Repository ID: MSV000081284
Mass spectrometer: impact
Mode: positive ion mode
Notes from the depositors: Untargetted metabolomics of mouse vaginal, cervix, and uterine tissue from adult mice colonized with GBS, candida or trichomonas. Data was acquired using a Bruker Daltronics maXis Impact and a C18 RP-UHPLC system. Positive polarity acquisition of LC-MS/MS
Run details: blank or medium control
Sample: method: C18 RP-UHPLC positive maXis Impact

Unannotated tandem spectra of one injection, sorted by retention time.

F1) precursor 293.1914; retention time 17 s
81.0719(22) / 84.0829(15) / 99.0456(10) / 102.0933(59) / 123.1179(55) / 128.1061(8) / 145.0496(76) / 193.1385(9) / 202.1070(100) / 203.1093(11)

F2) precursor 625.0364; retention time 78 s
477.9888(4) / 540.0056(10) / 558.0166(3) / 622.0288(100) / 623.0319(18)

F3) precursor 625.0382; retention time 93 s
477.9894(4) / 540.0057(10) / 558.0157(3) / 622.0291(100) / 623.0323(17)

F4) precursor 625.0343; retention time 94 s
477.9887(4) / 540.0060(10) / 558.0164(4) / 622.0291(100) / 623.0316(17)

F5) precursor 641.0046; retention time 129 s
518.0103(6) / 540.0100(6) / 582.0138(12) / 602.0219(100) / 603.0256(15) / 622.0272(10) / 637.9727(6)

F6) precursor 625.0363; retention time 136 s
477.9894(4) / 540.0052(10) / 558.0159(3) / 622.0292(100) / 623.0317(18)

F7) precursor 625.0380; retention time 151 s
477.9893(4) / 540.0063(10) / 558.0173(4) / 622.0294(100) / 623.0324(18)

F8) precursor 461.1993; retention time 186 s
459.1844(17) / 461.1989(100)

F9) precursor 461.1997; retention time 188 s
459.1838(63) / 461.1978(100)

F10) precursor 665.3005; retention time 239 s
392.9057(3) / 475.2186(3) / 622.0296(25) / 665.2979(100)

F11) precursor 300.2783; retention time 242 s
58.0697(8) / 123.1183(12) / 140.1438(100) / 171.1268(11) / 209.1500(56) / 235.1650(61) / 236.1671(8) / 261.1840(21) / 263.7322(11) / 275.1986(19)

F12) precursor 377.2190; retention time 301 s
375.2040(11) / 377.2194(100)

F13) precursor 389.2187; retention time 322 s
297.4894(5) / 389.2211(100)

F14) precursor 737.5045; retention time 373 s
184.0727(43) / 475.9709(5) / 737.5016(100)

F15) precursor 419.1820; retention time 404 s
221.0539(5) / 285.1117(8) / 321.1413(22) / 331.2130(6) / 419.1825(100)

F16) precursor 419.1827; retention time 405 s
146.9813(15) / 221.0560(7) / 285.1155(3) / 321.1451(17) / 419.1812(100)

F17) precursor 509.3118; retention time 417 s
507.2968(14) / 509.3130(100)

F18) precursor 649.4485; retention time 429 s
184.0730(3) / 649.4506(100)

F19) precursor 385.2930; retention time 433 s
198.9680(3) / 303.1871(14) / 385.2920(100)

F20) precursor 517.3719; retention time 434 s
517.3733(100)

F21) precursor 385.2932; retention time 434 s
125.0026(8) / 143.0821(6) / 285.1759(7) / 303.1834(23) / 321.1930(6) / 331.2186(5) / 385.2923(100)

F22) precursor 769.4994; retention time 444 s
146.9826(6) / 184.0739(100) / 195.0027(54) / 575.5013(10) / 597.4872(7) / 599.5035(8) / 601.5183(9) / 603.5400(18) / 766.5337(6) / 769.5006(20)

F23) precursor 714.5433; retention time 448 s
146.9826(7) / 184.0730(100) / 185.0777(3) / 509.4941(7) / 575.5012(7) / 655.4727(15) / 656.4684(6) / 714.5409(12)

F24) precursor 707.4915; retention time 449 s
184.0734(100) / 185.0774(7) / 707.4915(94)

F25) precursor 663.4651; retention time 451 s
184.0734(3) / 522.5278(12) / 523.5246(4) / 621.9788(1) / 622.0320(3) / 663.4659(100)

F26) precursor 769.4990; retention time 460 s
146.9820(7) / 184.0734(100) / 195.0031(60) / 575.5034(7) / 576.5097(5) / 601.5192(5) / 603.5378(17) / 604.5387(8) / 766.5378(4) / 769.5012(14)

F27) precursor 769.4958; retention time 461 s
164.0086(4) / 184.0735(100) / 185.0761(6) / 195.0032(71) / 575.5080(11) / 576.5064(5) / 601.5177(4) / 603.5363(15) / 604.5325(5) / 769.4982(13)

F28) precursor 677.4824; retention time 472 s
184.0734(15) / 536.5457(5) / 677.4807(100)

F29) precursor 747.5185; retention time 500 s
184.0733(100) / 185.0757(6) / 575.5034(16) / 576.5069(7) / 603.5344(18) / 604.5387(9) / 744.5880(4)

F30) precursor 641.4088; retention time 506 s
184.0714(6) / 283.2661(7) / 311.2989(7) / 556.3625(4) / 639.3892(11) / 641.4078(100)

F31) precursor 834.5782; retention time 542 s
146.9815(52) / 184.0729(87) / 649.5143(22) / 651.5344(28) / 707.5015(60) / 708.5036(27) / 766.5724(100) / 767.5776(57) / 773.5074(34) / 832.5836(43)

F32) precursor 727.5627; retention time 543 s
146.9830(19) / 164.0089(11) / 184.0738(100) / 523.4951(6) / 544.5051(9) / 545.4533(6) / 668.4985(18) / 669.4886(18) / 683.4993(7) / 727.5717(10)

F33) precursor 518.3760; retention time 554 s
249.0681(4) / 305.1296(25) / 361.1929(100) / 362.1962(23) / 363.1986(4) / 417.2558(54) / 418.2593(17) / 451.3742(4) / 473.3176(29) / 474.3232(11)

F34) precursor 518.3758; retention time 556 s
249.0720(5) / 305.1312(25) / 306.1311(3) / 361.1933(100) / 362.1961(27) / 417.2545(52) / 418.2573(15) / 451.3783(3) / 473.3165(25) / 474.3172(7)

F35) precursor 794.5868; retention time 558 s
146.9819(65) / 184.0732(83) / 195.0025(39) / 587.5405(20) / 733.5139(100) / 734.5176(34) / 791.4834(34) / 792.4913(18) / 792.5885(78) / 794.5759(21)

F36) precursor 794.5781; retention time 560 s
146.9819(68) / 184.0731(100) / 195.0029(45) / 587.5370(24) / 733.5145(92) / 734.5165(45) / 791.4844(33) / 792.4865(19) / 792.5881(91) / 794.5739(22)

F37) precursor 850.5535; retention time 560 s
146.9807(24) / 184.0729(9) / 577.5226(9) / 599.4998(15) / 600.5026(8) / 723.4974(30) / 724.4959(12) / 782.5687(100) / 783.5704(43) / 784.5715(11)

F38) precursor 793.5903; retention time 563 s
146.9818(66) / 184.0726(100) / 195.0033(34) / 198.9738(16) / 587.5401(18) / 733.5157(63) / 734.5151(23) / 782.5601(17) / 791.4799(35) / 793.5909(24)

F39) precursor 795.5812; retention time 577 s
146.9820(93) / 184.0730(100) / 195.0025(69) / 625.5173(25) / 733.5145(57) / 734.5181(29) / 749.5107(27) / 782.5645(34) / 792.5903(36) / 793.5916(25)

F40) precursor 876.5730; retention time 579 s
146.9827(17) / 603.5258(7) / 625.5157(18) / 626.5203(10) / 749.5056(31) / 750.5146(17) / 751.5172(4) / 808.5821(100) / 809.5844(50) / 810.5901(18)

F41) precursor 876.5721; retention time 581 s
146.9822(29) / 603.5344(7) / 625.5181(22) / 626.5186(6) / 749.5107(35) / 750.5110(10) / 808.4850(5) / 808.5835(100) / 809.5878(50) / 810.5898(15)

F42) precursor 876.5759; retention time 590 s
146.9825(30) / 603.5319(7) / 625.5150(18) / 626.5194(10) / 749.5128(37) / 750.5138(18) / 751.5051(6) / 808.5822(100) / 809.5851(60) / 810.5898(16)

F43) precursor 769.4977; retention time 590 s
146.9814(51) / 184.0728(91) / 195.0026(100) / 563.5379(18) / 707.4979(46) / 708.4964(20) / 709.5111(37) / 766.5727(41) / 767.5749(18) / 769.4964(20)

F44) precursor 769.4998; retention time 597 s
146.9818(25) / 164.0085(15) / 184.0736(47) / 195.0028(100) / 575.5101(14) / 707.4990(33) / 708.5017(17) / 709.5176(34) / 766.5675(24) / 769.4926(27)

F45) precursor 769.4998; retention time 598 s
146.9827(29) / 164.0083(15) / 184.0733(56) / 195.0027(100) / 563.5399(14) / 707.4999(20) / 708.5032(12) / 709.5153(31) / 766.5641(18) / 769.5020(17)

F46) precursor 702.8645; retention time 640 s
129.9911(6) / 158.9643(20) / 226.9169(5) / 226.9512(100) / 265.9641(8) / 294.9358(4) / 362.9215(12) / 430.9137(8)

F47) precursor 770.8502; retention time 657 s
158.9637(12) / 164.0084(20) / 195.0022(73) / 226.9514(100) / 265.9632(9) / 362.9257(17) / 430.9111(12) / 575.5016(9) / 597.4834(7) / 768.5502(9)

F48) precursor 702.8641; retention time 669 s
90.9773(5) / 158.9638(21) / 226.9519(100) / 265.9608(6) / 294.9391(3) / 362.9258(11) / 430.9130(5)

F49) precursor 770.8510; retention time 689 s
90.9787(7) / 129.9861(5) / 158.9648(11) / 195.0030(27) / 226.9518(100) / 265.9614(9) / 294.9445(5) / 362.9247(27) / 430.9146(18) / 768.5447(5)

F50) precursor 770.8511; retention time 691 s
90.9792(4) / 158.9642(19) / 164.0096(5) / 195.0032(23) / 226.9515(100) / 265.9634(5) / 294.9387(11) / 362.9266(21) / 430.9124(14) / 575.5103(5)

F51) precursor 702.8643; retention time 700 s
90.9772(5) / 129.9875(3) / 158.9641(18) / 226.9516(100) / 227.9556(5) / 265.9630(6) / 294.9394(4) / 362.9266(15) / 430.9093(6)

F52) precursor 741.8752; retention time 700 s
129.9887(16) / 158.9650(19) / 197.9743(12) / 200.9531(11) / 226.9525(56) / 265.9623(100) / 266.9677(7) / 333.9526(5) / 362.9249(9) / 401.9328(10)

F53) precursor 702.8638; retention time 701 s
90.9772(8) / 129.9868(3) / 158.9645(25) / 226.9519(100) / 227.9555(6) / 265.9628(4) / 294.9405(6) / 362.9254(13) / 430.9157(5)

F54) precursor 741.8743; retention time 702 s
90.9784(9) / 129.9885(19) / 158.9661(21) / 195.0008(7) / 197.9740(18) / 200.9527(10) / 226.9516(74) / 265.9622(100) / 362.9243(10) / 401.9349(13)

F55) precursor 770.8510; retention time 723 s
90.9766(5) / 158.9643(14) / 164.0089(9) / 195.0021(37) / 226.9514(100) / 265.9630(6) / 362.9258(21) / 430.9132(11) / 605.5573(5) / 768.5522(5)

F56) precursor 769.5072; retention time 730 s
120.9663(11) / 146.9818(12) / 164.0089(34) / 195.0028(100) / 226.9513(45) / 605.5499(16) / 627.5345(18) / 707.5010(11) / 725.5137(16) / 769.4993(19)
